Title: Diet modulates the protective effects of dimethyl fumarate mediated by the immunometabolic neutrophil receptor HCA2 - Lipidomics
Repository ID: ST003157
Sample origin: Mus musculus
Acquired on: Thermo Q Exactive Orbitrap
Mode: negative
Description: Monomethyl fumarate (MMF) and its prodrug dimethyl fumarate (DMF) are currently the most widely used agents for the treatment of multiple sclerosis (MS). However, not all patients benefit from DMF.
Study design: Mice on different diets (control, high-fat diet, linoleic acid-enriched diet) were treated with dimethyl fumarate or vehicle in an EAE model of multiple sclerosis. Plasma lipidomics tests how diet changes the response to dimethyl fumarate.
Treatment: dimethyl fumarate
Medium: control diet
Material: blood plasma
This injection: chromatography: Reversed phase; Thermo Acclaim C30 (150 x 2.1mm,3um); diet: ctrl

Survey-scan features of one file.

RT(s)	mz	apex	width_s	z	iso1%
1077	810.5371	2.3e5	11	1	52
1077	762.6251	2.2e5	11	1	50
1077	738.6642	2.1e5	11	1	52
1077	874.6925	1.7e5	19	1	44
1077	1334.2457	1.6e5	8	1	85
1077	776.5444	1.6e5	12	1	39
1077	1344.2745	1.5e5	8	1	102
1077	942.8143	1.4e5	11	1	62
1077	776.5760	1.1e5	11	1	51
1077	728.5579	9.6e4	11	1	36
1077	771.6650	6.3e4	11	1	72
1077	392.3905	4.2e4	11	-	-
1077	756.6757	3.9e4	11	-	-
1078	708.6530	1.7e5	11	1	60
1078	793.5549	1.6e5	11	1	54
1078	924.7109	1.0e5	19	1	68
1078	783.5266	9.3e4	12	1	47
1078	1072.7572	3.5e4	9	-	-
1080	1004.7717	1.3e5	11	1	70
1082	884.7237	1.5e5	10	1	59
1082	838.7180	4.9e4	9	1	46
1084	892.7449	5.5e4	10	1	66
1084	974.7636	4.0e4	13	1	61
1086	887.7279	1.4e5	18	1	52
1086	859.6713	1.2e5	8	1	58
1086	890.6907	1.2e5	23	1	66
1086	812.6586	7.6e4	10	1	49
1086	955.7158	3.9e4	19	1	58
1086	1030.7888	3.7e4	14	1	80
1090	916.7074	1.5e5	20	1	54
1090	980.7754	5.9e4	12	1	68
1094	1080.7669	1.8e5	11	1	59
1094	1148.7545	9.3e4	12	1	76
1094	1216.7408	8.3e4	10	1	66
1094	1284.7277	6.7e4	11	1	65
1094	1420.7038	4.4e4	11	1	73
1094	984.6965	4.2e4	18	1	63
1096	1352.7143	4.9e4	12	1	81
1098	1038.7945	1.5e5	16	1	71
1100	696.6553	5.5e5	12	1	47
1100	650.6494	3.0e5	9	1	46
1100	686.6266	1.9e5	9	1	43
1100	713.6456	1.6e5	12	1	49
1100	868.7453	1.5e5	11	1	58
1100	666.6449	6.3e4	9	1	43
1100	1106.7823	4.0e4	15	1	66
1100	858.7188	4.0e4	7	-	-
1101	740.6817	7.4e4	14	1	48
1101	886.7393	4.1e4	10	-	-
1104	794.6263	4.7e5	12	1	61
1104	694.6753	6.7e4	14	1	62
1105	986.7986	9.2e4	101	1	41
1107	1151.8200	1.6e5	12	1	68
1107	985.8010	8.5e4	15	-	-
1107	1219.8105	3.6e4	13	1	61
1108	724.6857	3.5e4	12	-	-
1110	662.6488	4.8e5	10	1	45
1110	698.6258	2.9e5	10	1	43
1110	725.6449	2.6e5	10	1	43
1110	1056.7660	2.3e5	10	1	62
1110	1011.8164	1.3e5	18	1	58
1110	1124.7530	1.2e5	12	1	75
1110	1192.7402	1.1e5	12	1	68
1110	938.7622	1.0e5	12	1	63
1110	1260.7258	8.9e4	12	1	62
1110	1328.7126	6.9e4	12	1	77
1110	1396.7009	6.3e4	12	1	76
1110	1464.6896	5.0e4	10	1	94
1110	1532.6754	4.6e4	12	1	85
1110	1037.7821	4.0e4	10	-	-
1112	1014.7934	3.7e5	16	1	71
1112	1150.7655	4.4e4	16	-	-
1112	1218.7516	3.6e4	18	1	70
1113	1082.7789	8.4e4	16	1	80
1113	1010.7156	7.0e4	12	1	74
1113	844.7441	6.8e4	8	1	57
1115	676.3996	6.6e4	11	-	-
1120	964.7794	1.7e5	20	1	56
1120	743.6033	1.1e5	10	1	56
1120	679.5712	4.8e4	10	-	-
1122	991.7960	1.0e5	29	-	-
1122	945.6802	4.6e4	8	1	74
1122	1032.7632	3.5e4	19	1	62
1123	868.7460	4.7e4	8	1	61
1128	873.6853	6.4e4	11	1	67
1130	680.6597	1.2e5	9	1	41
1130	888.8829	6.0e4	79	-	-
1130	848.8670	4.4e4	74	-	-
1130	1068.7978	4.3e4	103	-	-
1130	1032.8117	4.0e4	16	1	69
1133	1036.7296	6.7e4	13	1	72
1133	505.5010	6.5e4	9	-	-
1133	1000.8131	6.4e4	89	-	-
1133	1200.8817	3.7e4	19	1	72
1136	738.7014	5.9e4	9	1	54
1139	722.6708	1.4e5	11	1	48
1139	676.6649	6.3e4	11	1	47
1139	739.6614	3.8e4	7	-	-
1141	712.6419	4.6e4	11	1	44
1142	1040.8095	2.8e5	13	1	69
1142	1108.7949	6.6e4	13	1	75
1142	731.6023	5.8e4	9	1	54
1144	1176.7836	4.0e4	13	1	60
1146	887.7018	1.2e5	10	1	61
1146	902.7257	3.8e4	27	1	60
1148	728.8624	9.4e4	129	-	-
1148	698.8755	9.1e4	148	-	-
1148	1012.7285	6.8e4	14	1	74
1148	712.8916	4.3e4	139	-	-
1148	694.8645	4.0e4	111	-	-
1148	916.8557	4.0e4	79	-	-
1148	905.0673	3.9e4	143	-	-
1148	551.5430	3.5e4	73	-	-
1151	806.8793	2.4e5	112	-	-
1151	928.8393	2.3e5	101	-	-
1151	1078.8303	8.5e4	123	1	19
1151	864.8381	7.8e4	103	-	-
1151	932.8264	7.3e4	105	-	-
1151	1176.8832	6.2e4	16	1	80
1151	1132.8022	6.0e4	105	1	24
1151	918.7206	4.9e4	27	1	62
1151	852.8198	4.2e4	108	-	-
1151	1024.8594	4.2e4	72	-	-
1151	758.8715	3.5e4	130	-	-
1153	1042.8229	1.6e5	26	1	71
1153	898.8289	3.6e4	89	-	-
1155	1016.8090	3.5e5	15	1	70
1155	966.7900	1.1e5	12	1	67
1155	1084.7955	9.2e4	15	1	69
1155	1152.7834	5.7e4	15	1	81
1155	1220.7687	4.8e4	18	1	70
1155	1110.8091	4.6e4	27	1	67
1155	1288.7582	4.1e4	15	1	64
1158	850.8223	1.3e5	103	-	-
1158	918.8103	1.0e5	103	-	-
1158	920.8062	4.7e4	55	-	-
1158	970.8270	4.1e4	74	-	-
1158	722.7058	4.0e4	8	-	-
1158	1447.9662	4.0e4	17	1	78
1158	945.8283	3.9e4	103	-	-
1158	768.7117	3.8e4	10	-	-
1160	1013.8289	1.2e5	18	1	81
1160	793.8678	6.5e4	103	-	-
1160	768.9024	4.3e4	132	-	-
1160	1081.8102	3.7e4	29	1	90
1160	595.8612	3.5e4	99	-	-
1163	632.9263	6.9e4	137	-	-
1163	1039.8501	4.3e4	13	1	88
1163	1091.8803	4.1e4	26	-	-
1163	626.8762	4.0e4	80	-	-
1166	999.7241	2.6e5	10	1	66
1166	1018.8216	1.6e5	27	1	60
1166	657.8914	8.5e4	151	-	-
1166	992.8103	7.3e4	21	1	75
1166	988.7283	4.0e4	13	1	82
1168	792.8635	4.3e5	125	-	-
1168	874.8672	2.0e5	106	-	-
1168	820.8949	6.5e4	99	1	17
1168	1200.7895	4.1e4	122	-	-
1168	1086.8106	3.7e4	27	1	73
1171	942.8549	1.6e5	101	-	-
1171	1010.8424	1.3e5	89	1	19
1171	766.8634	7.7e4	125	-	-
1171	741.8666	6.6e4	173	-	-
1171	834.8518	6.5e4	89	-	-
1171	956.8707	5.3e4	77	-	-
1171	1117.8929	4.8e4	28	1	74
1171	861.8565	4.6e4	89	1	47
1171	762.8527	4.5e4	87	-	-
1174	996.8267	1.7e5	89	1	19
1174	686.4268	1.7e5	31	1	45
1174	704.4294	1.0e5	31	1	47
1174	1064.8145	9.7e4	106	-	-
1174	658.3956	9.0e4	44	1	39
1174	648.3666	9.0e4	38	1	52
1174	732.4605	6.9e4	28	1	50
1174	742.4900	5.0e4	38	1	58
1174	902.8400	5.0e4	89	-	-
1174	1146.8182	4.8e4	111	-	-
1174	700.4436	3.8e4	40	1	54
1174	770.5211	3.8e4	33	1	47
1174	760.4921	3.8e4	31	1	43
1174	836.8913	3.6e4	139	-	-
1175	809.8534	5.4e4	125	-	-
1175	1054.7847	5.4e4	101	-	-
1175	994.8238	4.7e4	15	1	68
1175	830.8412	4.2e4	105	-	-
1175	877.8410	4.1e4	119	-	-
1175	700.4787	4.0e4	59	1	50
1175	687.8937	3.5e4	172	-	-
1178	676.3979	1.8e5	28	1	45
1178	782.8347	1.6e5	127	-	-
1178	714.4582	8.4e4	56	1	41
1178	666.3692	5.6e4	28	1	45
1181	784.8326	6.4e4	110	-	-
1181	1122.7718	3.6e4	105	-	-
1183	860.8513	2.9e5	107	-	-
1183	796.8503	8.6e4	138	-	-
1183	1068.8442	4.4e4	11	1	77
1183	807.8837	3.9e4	77	-	-
1183	565.5582	3.9e4	100	-	-
1183	704.8191	3.9e4	82	-	-
1183	672.8607	3.5e4	139	-	-
1186	724.8756	6.0e5	151	1	12
1186	670.9035	3.5e5	134	1	14
1186	738.8913	3.2e5	149	1	15
1186	646.8590	2.4e5	137	-	-
1186	714.8469	2.0e5	130	1	11
1186	605.8905	1.1e5	158	-	-
1186	660.8745	9.0e4	130	-	-
1186	673.8787	8.3e4	195	1	26
1186	752.9059	7.3e4	113	-	-
1186	1167.9072	7.1e4	26	-	-
1186	442.8946	5.5e4	79	-	-
1186	700.9144	4.9e4	203	-	-
1186	780.8796	4.3e4	139	-	-
1186	644.9035	4.0e4	101	-	-
1186	619.9060	3.9e4	176	-	-
1186	1014.7449	3.7e4	14	1	62
1186	604.8734	3.6e4	197	-	-
1189	630.8878	9.4e4	113	-	-
1189	684.9181	7.8e4	101	-	-
1189	562.8998	5.8e4	82	-	-
1189	658.8925	4.0e4	94	-	-
1192	769.0905	6.0e4	111	-	-
1192	533.5312	4.5e4	10	-	-
1192	582.8828	3.5e4	203	-	-
1194	1044.8389	9.4e4	51	1	79
1194	1070.8525	5.5e4	18	1	88
1194	848.7731	3.9e4	7	-	-
1197	503.8822	5.7e4	18	-	-
1197	428.0697	5.0e4	24	-	-
1199	438.0988	5.3e4	39	-	-
1199	1168.9100	4.7e4	29	1	53
1199	1118.9217	4.5e4	10	-	-
1199	1143.9065	3.7e4	26	-	-
1202	1093.8935	2.0e5	27	1	70
1202	1066.8896	6.5e4	10	-	-
1202	535.9298	4.5e4	87	-	-
1204	1046.8532	6.2e4	24	1	83
1204	1229.8654	3.8e4	24	1	65
1207	1119.9070	3.0e5	22	1	72
1207	592.8862	1.0e5	96	-	-
1207	1187.8940	8.0e4	22	1	82
1207	648.8549	7.9e4	22	-	-
1207	837.0788	5.5e4	152	-	-
1207	1255.8799	5.4e4	22	1	77
1207	1161.8812	5.3e4	27	1	80
1207	1323.8666	4.4e4	22	1	71
1210	1067.8797	8.0e4	24	1	68
1210	636.8305	4.3e4	94	-	-
1210	1391.8562	3.5e4	19	1	108
1212	602.9148	5.0e5	82	1	11
1212	534.9267	3.8e5	100	-	-
1212	316.9480	1.7e5	81	-	-
1212	466.9388	1.6e5	90	-	-
1212	384.9357	1.5e5	100	1	9
1212	616.9301	9.6e4	78	1	14
1212	580.8675	8.6e4	94	-	-
1212	564.9377	6.2e4	99	-	-
1212	496.9500	4.1e4	80	-	-
1212	1451.9949	4.1e4	32	1	90
1212	398.9513	4.1e4	68	-	-
1212	469.9139	4.0e4	99	-	-
1215	452.9234	3.6e5	103	1	9
1215	510.8822	2.1e5	81	-	-
1215	537.9023	9.3e4	154	-	-
1215	512.8791	7.1e4	78	-	-
1215	524.8979	7.0e4	79	-	-
1215	568.8412	4.5e4	78	-	-
1215	519.1496	4.2e4	112	-	-
1218	976.8364	1.1e5	14	-	-
1221	1412.0332	3.8e4	19	1	69
1224	978.8504	4.9e5	14	1	71
1224	1390.0514	1.1e5	16	1	79
1224	968.8216	3.9e4	25	-	-
1226	429.1507	9.0e4	94	-	-
1226	351.1345	4.2e4	91	-	-
1226	969.8266	3.9e4	19	-	-
1229	954.8497	3.1e5	16	1	65
1229	952.8353	2.4e5	10	1	67
1229	1094.9202	1.3e5	11	-	-
1229	633.1142	9.7e4	90	-	-
1229	1107.9069	7.4e4	25	1	66
1229	379.1565	5.2e4	84	-	-
1229	1015.8344	5.1e4	16	1	73
1229	593.5886	4.9e4	77	1	38
1229	944.8175	4.6e4	22	1	77
1229	1169.9221	3.6e4	16	1	78
1231	565.1263	1.1e5	103	1	25
1231	864.8354	5.9e4	17	-	-
1231	1454.0086	5.4e4	24	1	82
1234	656.8859	6.9e5	17	1	13
1234	724.8734	5.0e5	17	1	13
1234	670.9015	3.2e5	17	-	-
1234	792.8609	2.9e5	17	1	13
1234	578.8692	2.8e5	17	-	-
1234	738.8891	2.5e5	17	1	14
1234	646.8570	2.1e5	17	1	12
1234	806.8765	1.9e5	17	-	-
1234	860.8485	1.8e5	17	1	17
1234	714.8445	1.6e5	17	-	-
1234	1257.8954	1.4e5	16	1	71
1234	874.8643	1.3e5	17	-	-
1234	782.8320	1.1e5	17	-	-
1234	990.8515	1.1e5	11	-	-
1234	497.1387	1.0e5	86	1	27
1234	929.8399	1.0e5	14	-	-
1234	1325.8823	9.8e4	19	1	76
1234	605.8885	9.8e4	17	-	-
1234	537.9007	9.7e4	19	-	-
1234	580.8662	9.3e4	17	-	-
1234	660.8725	9.3e4	17	-	-
1234	1393.8704	9.2e4	14	1	68
1234	630.8862	8.5e4	17	-	-
1234	850.8201	8.1e4	17	-	-
1234	701.1012	7.6e4	19	-	-
1234	698.8734	7.2e4	17	-	-
1234	728.8597	7.1e4	17	-	-
1234	548.9424	6.9e4	99	-	-
1234	673.8762	6.9e4	17	-	-
1234	796.8479	6.5e4	17	-	-
1234	684.9168	6.4e4	17	-	-
1234	1427.9951	6.2e4	22	1	78
1234	752.9043	5.6e4	17	-	-
1234	632.9246	5.5e4	17	-	-
1234	837.0762	5.3e4	17	-	-
1234	1529.8442	5.3e4	14	1	87
1234	766.8607	5.1e4	17	-	-
1234	986.7942	4.9e4	17	-	-
1234	590.9028	4.9e4	19	-	-
1234	741.8643	4.6e4	17	-	-
1234	1597.8321	4.6e4	14	1	69
1234	820.8919	4.5e4	17	-	-
1234	619.9039	4.0e4	19	-	-
1234	888.8802	4.0e4	17	-	-
1234	700.9123	3.9e4	17	-	-
1234	561.5616	3.9e4	8	-	-
1234	784.8299	3.7e4	17	-	-
1234	834.8494	3.7e4	17	-	-
1234	594.8821	3.5e4	19	-	-
1237	1121.9214	7.0e5	24	1	74
1237	1189.9087	2.2e5	22	1	78
1237	378.1535	1.4e5	78	-	-
1237	339.2004	1.2e5	424	-	-
1237	1231.8796	9.2e4	27	1	85
1237	1299.8665	7.6e4	19	1	70
1237	1461.8563	7.1e4	14	1	81
1237	1367.8544	5.6e4	19	1	93
1237	716.8423	5.4e4	17	-	-
1237	1147.9356	5.2e4	19	1	57
1237	568.8404	4.8e4	17	-	-
1237	992.8634	4.4e4	22	1	41
1237	1435.8412	4.2e4	16	1	82
1237	1503.8276	3.5e4	14	1	77
1240	1095.9060	5.6e5	24	1	71
1240	966.8505	2.6e5	14	1	77
1240	1163.8933	1.7e5	22	1	76
1243	293.1758	1.6e5	147	-	-
1243	1069.8893	8.3e4	19	1	73
1243	409.3113	3.8e4	116	-	-
1245	1004.8658	2.0e5	13	1	68
1245	943.8544	7.2e4	19	-	-
1248	930.8506	2.0e5	19	1	65
1251	961.7884	7.6e4	11	1	58
1253	980.8665	5.5e5	14	1	73
1253	602.9140	4.5e5	14	1	11
1253	578.8695	2.9e5	11	-	-
1253	510.8815	2.0e5	14	-	-
1253	942.8511	1.4e5	35	-	-
1253	580.8667	9.5e4	11	-	-
1253	537.9009	9.5e4	11	-	-
1253	904.8351	8.7e4	22	1	58
1253	512.8784	7.2e4	14	-	-
1253	970.8356	6.5e4	11	1	65
1253	564.9368	5.7e4	14	-	-
1253	752.9042	5.0e4	11	-	-
1253	837.0764	5.0e4	11	-	-
1253	636.8294	3.8e4	14	-	-
1256	656.8862	7.1e5	11	1	12
1256	724.8737	5.1e5	11	1	12
1256	956.8666	3.7e5	13	1	61
1256	792.8612	3.4e5	11	1	15
1256	670.9018	3.3e5	14	1	12
1256	646.8574	2.6e5	11	-	-
1256	738.8893	2.5e5	14	1	18
1256	860.8489	2.3e5	11	1	13
1256	714.8447	2.2e5	14	-	-
1256	806.8770	2.2e5	11	-	-
1256	874.8648	1.5e5	14	-	-
1256	782.8322	1.4e5	14	-	-
1256	605.8889	1.2e5	11	-	-
1256	592.8852	9.9e4	14	-	-
1256	660.8729	9.8e4	14	-	-
1256	673.8767	9.0e4	8	-	-
1256	850.8198	8.8e4	11	-	-
1256	648.8546	8.5e4	11	-	-
1256	630.8866	8.4e4	14	-	-
1256	728.8604	8.2e4	14	-	-
1256	1010.8399	7.8e4	14	-	-
